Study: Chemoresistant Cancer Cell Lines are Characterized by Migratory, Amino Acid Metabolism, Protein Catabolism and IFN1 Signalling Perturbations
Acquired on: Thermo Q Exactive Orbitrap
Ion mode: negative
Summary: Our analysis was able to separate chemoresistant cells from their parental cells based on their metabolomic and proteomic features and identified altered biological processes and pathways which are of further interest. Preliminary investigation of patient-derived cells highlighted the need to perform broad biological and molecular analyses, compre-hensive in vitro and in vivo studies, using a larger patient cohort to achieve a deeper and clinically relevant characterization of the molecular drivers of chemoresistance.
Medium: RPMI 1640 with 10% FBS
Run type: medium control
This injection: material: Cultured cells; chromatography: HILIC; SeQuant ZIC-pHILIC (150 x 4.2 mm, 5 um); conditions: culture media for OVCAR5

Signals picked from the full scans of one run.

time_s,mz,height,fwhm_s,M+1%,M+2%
1637,118.0088,2.4e5,31,-,-
1638,269.2117,8.0e5,30,-,-
1638,137.0240,6.1e5,15,-,-
1638,387.7279,4.9e5,17,-,-
1638,179.0710,2.4e5,24,-,-
1639,383.7315,2.2e6,18,-,-
1639,381.7334,1.1e6,17,-,-
1639,298.7955,4.2e5,26,-,-
1639,185.1052,3.8e5,54,-,-
1639,145.1230,3.3e5,28,-,-
1640,288.1556,1.5e6,16,17,-
1640,182.0091,1.2e6,20,-,-
1640,138.0193,4.2e5,22,-,-
1641,385.7297,1.7e6,18,-,-
1641,271.2274,7.9e5,28,-,-
1641,206.8707,5.2e5,16,-,-
1641,148.9521,2.0e5,11,-,-
1641,210.0798,2.0e5,25,-,-
1642,474.6624,7.0e5,17,-,-
1642,160.0764,5.4e5,24,-,-
1642,470.6657,3.5e5,19,-,-
1642,230.1755,3.1e5,29,-,-
1642,391.2953,2.9e5,27,-,-
1642,191.1104,2.8e5,16,-,-
1643,221.1543,1.3e6,27,20,-
1643,276.1963,3.7e5,27,-,-
1643,488.8759,3.3e5,31,-,-
1643,565.5923,1.9e5,11,-,-
1644,235.1698,1.9e6,30,17,-
1644,286.1766,1.0e6,30,21,-
1644,287.1609,7.6e5,33,-,-
1644,271.1659,2.9e5,19,-,-
1644,563.5947,2.6e5,20,-,-
1644,225.1781,2.2e5,26,-,-
1644,154.0870,2.1e5,51,-,-
1645,292.1912,1.1e6,26,-,-
1645,286.2380,1.1e6,29,24,-
1645,472.6640,7.8e5,15,-,-
1645,492.8697,5.2e5,26,-,-
1645,476.6602,3.4e5,13,-,-
1645,233.1541,3.0e5,28,-,-
1645,207.1496,3.0e5,16,-,-
1645,381.2281,2.7e5,32,-,-
1645,190.1347,2.0e5,6,-,-
1645,384.7334,1.9e5,13,-,-
1645,133.0656,4.3e5,15,-,-
1645,135.9447,2.9e5,20,-,-
1645,258.2068,2.3e5,16,-,-
1645,647.3959,2.0e5,17,-,-
1646,382.2056,5.3e5,31,-,-
1646,212.0746,4.1e5,16,-,-
1646,888.5816,3.9e5,22,-,-
1646,680.5041,3.5e5,15,-,-
1646,561.5964,3.0e5,16,-,-
1646,451.2625,2.8e5,6,-,-
1646,220.1345,2.7e5,12,-,-
1646,494.8672,2.6e5,24,-,-
1646,220.1699,2.2e5,15,-,-
1647,235.1209,1.3e6,31,24,-
1647,618.3890,4.3e5,20,-,-
1647,337.2045,3.4e5,23,-,-
1647,482.3287,2.7e5,25,-,-
1647,213.1602,2.2e5,30,-,-
1647,271.0952,2.1e5,40,-,-
1648,261.1370,1.5e6,24,17,-
1648,279.2323,5.9e5,30,-,-
1648,289.2185,2.0e5,10,-,-
1649,295.2635,3.1e5,27,-,-
1649,399.7262,3.1e5,19,-,-
1649,325.1837,3.0e5,15,-,-
1649,159.0841,2.0e5,12,-,-
1650,221.8615,1.4e6,24,-,-
1650,144.0483,4.9e5,32,-,-
1650,239.0669,4.0e5,23,-,-
1650,225.1374,3.8e5,37,-,-
1650,282.2514,3.0e5,29,-,-
1650,966.6650,2.6e5,26,-,-
1650,889.5849,2.2e5,17,-,-
1650,678.5579,2.0e5,5,-,-
1651,381.2024,2.1e6,32,-,-
1651,679.5007,2.1e6,25,-,-
1651,269.2481,2.1e6,31,24,-
1651,219.8634,1.6e6,25,-,-
1651,512.3439,1.3e6,34,-,-
1651,441.2517,8.5e5,26,25,-
1651,662.4155,4.1e5,25,-,-
1651,238.1079,3.5e5,40,-,-
1651,529.3055,2.8e5,20,-,-
1651,535.3099,2.7e5,20,-,-
1651,251.1645,2.5e5,36,-,-
1651,257.2116,2.4e5,32,-,-
1651,339.1992,2.4e5,7,-,-
1652,237.1239,1.4e6,37,14,-
1652,151.0397,9.4e5,18,-,-
1652,761.5115,8.1e5,17,53,-
1652,742.5045,7.4e5,28,-,-
1652,713.4717,6.1e5,25,-,-
1652,311.1679,6.1e5,24,34,-
1652,738.5112,5.8e5,27,-,-
1652,198.8646,5.7e5,25,-,-
1652,267.2323,5.6e5,27,-,-
1652,849.5599,4.3e5,21,-,-
1652,513.8298,4.3e5,25,-,-
1652,214.1890,3.6e5,20,-,-
1652,903.6633,2.2e5,32,-,-
1652,463.6631,2.2e5,7,-,-
1652,485.6246,2.0e5,10,-,-
1653,353.1994,2.2e6,27,21,-
1653,297.2428,1.0e6,26,21,-
1653,253.2167,7.2e5,25,-,-
1653,287.7970,5.2e5,20,-,-
1653,91.0218,4.4e5,35,-,-
1653,239.2010,4.2e5,22,-,-
1653,329.2874,4.0e5,24,-,-
1653,374.7312,3.9e5,16,-,-
1653,285.2700,2.4e5,24,-,-
1654,397.2253,1.3e6,24,26,-
1654,310.7941,8.2e5,19,-,-
1654,283.8007,7.4e5,17,-,-
1654,805.5341,6.6e5,24,56,-
1654,250.1443,6.2e5,31,-,-
1654,965.6617,4.9e5,19,-,-
1654,376.7290,3.2e5,19,-,-
1654,297.1522,3.1e5,24,-,-
1654,371.2177,2.7e5,73,-,-
1654,171.1022,2.4e5,42,-,-
1654,255.2179,2.4e5,10,-,-
1654,425.2565,1.9e5,8,-,-
1654,91.0398,1.9e5,66,-,-
1655,717.4826,1.7e6,26,44,17
1655,94.9927,1.1e6,19,-,-
1655,112.9853,8.6e5,251,-,-
1655,263.1339,5.2e5,18,-,-
1655,169.8338,3.7e5,6,-,-
1655,311.2586,2.7e5,24,-,-
1655,207.0117,2.4e5,33,-,-
1655,763.5055,2.2e5,13,-,-
1655,213.1856,2.1e6,24,-,-
1655,285.7988,1.1e6,19,-,-
1655,232.0432,5.9e5,11,-,-
1655,243.1958,4.1e5,35,-,-
1655,307.7605,3.5e5,17,-,-
1655,513.4075,3.5e5,12,-,-
1655,401.7241,3.0e5,14,-,-
1655,285.2431,2.5e5,25,-,-
1655,488.6590,2.1e5,6,-,-
1656,281.2480,1.2e6,32,-,-
1656,392.6972,7.2e5,19,-,-
1656,299.2585,6.1e5,27,-,-
1656,308.7958,5.6e5,20,-,-
1656,485.2777,4.1e5,18,-,-
1656,223.8596,3.8e5,24,-,-
1656,312.7923,3.6e5,22,-,-
1656,715.4702,3.4e5,23,-,-
1656,227.2197,3.0e5,11,-,-
1656,397.7280,2.2e5,13,-,-
1657,372.7329,2.0e5,18,-,-
1658,169.0978,3.4e5,56,-,-
1658,205.1592,3.0e5,18,-,-
1658,481.6293,2.8e5,11,-,-
1659,714.4744,3.2e5,29,-,-
1659,473.3097,2.9e5,27,-,-
1659,677.4329,2.1e5,11,-,-
1663,492.5935,3.3e5,30,-,-
1663,563.5589,2.4e5,12,-,-
1664,585.2027,1.3e6,12,27,-
1665,587.2002,1.5e6,12,26,38
1665,317.7615,2.0e5,16,-,-
1667,96.9353,1.4e6,7,-,-
1668,138.8598,9.3e5,20,-,-
1668,321.7573,2.2e5,37,-,-
1669,549.2687,3.0e5,16,-,-
1670,549.2271,1.9e5,19,-,-
1671,591.3415,2.3e5,9,-,-
1674,524.4603,1.9e5,17,-,-
1674,232.7874,1.9e5,13,-,-
1675,238.7559,1.1e6,23,-,-
1675,407.6560,2.8e5,16,-,-
1675,334.6568,2.2e6,15,-,-
1675,530.4531,1.7e6,16,-,-
1675,528.4556,1.6e6,17,-,-
1675,401.6626,1.3e6,35,-,-
1675,328.6640,1.2e6,19,-,-
1675,336.6542,7.9e5,17,-,-
1675,526.4581,7.4e5,16,-,-
1675,534.4487,5.8e5,17,-,-
1675,432.5547,5.0e5,16,-,-
1676,403.6605,1.3e6,35,-,-
1676,532.4507,1.3e6,16,-,-
1676,405.6584,7.1e5,29,-,-
1676,430.5574,4.6e5,21,-,-
1676,428.5598,3.8e5,16,-,-
1676,536.4462,3.0e5,14,-,-
1676,176.9015,2.4e5,41,-,-
1676,434.5528,2.4e5,18,-,-
1676,478.6231,2.2e5,29,-,-
1677,319.7596,3.0e5,37,-,-
1679,89.0241,1.0e6,8,-,-
1679,490.5953,2.8e5,22,-,-
1679,494.5913,2.2e5,32,-,-
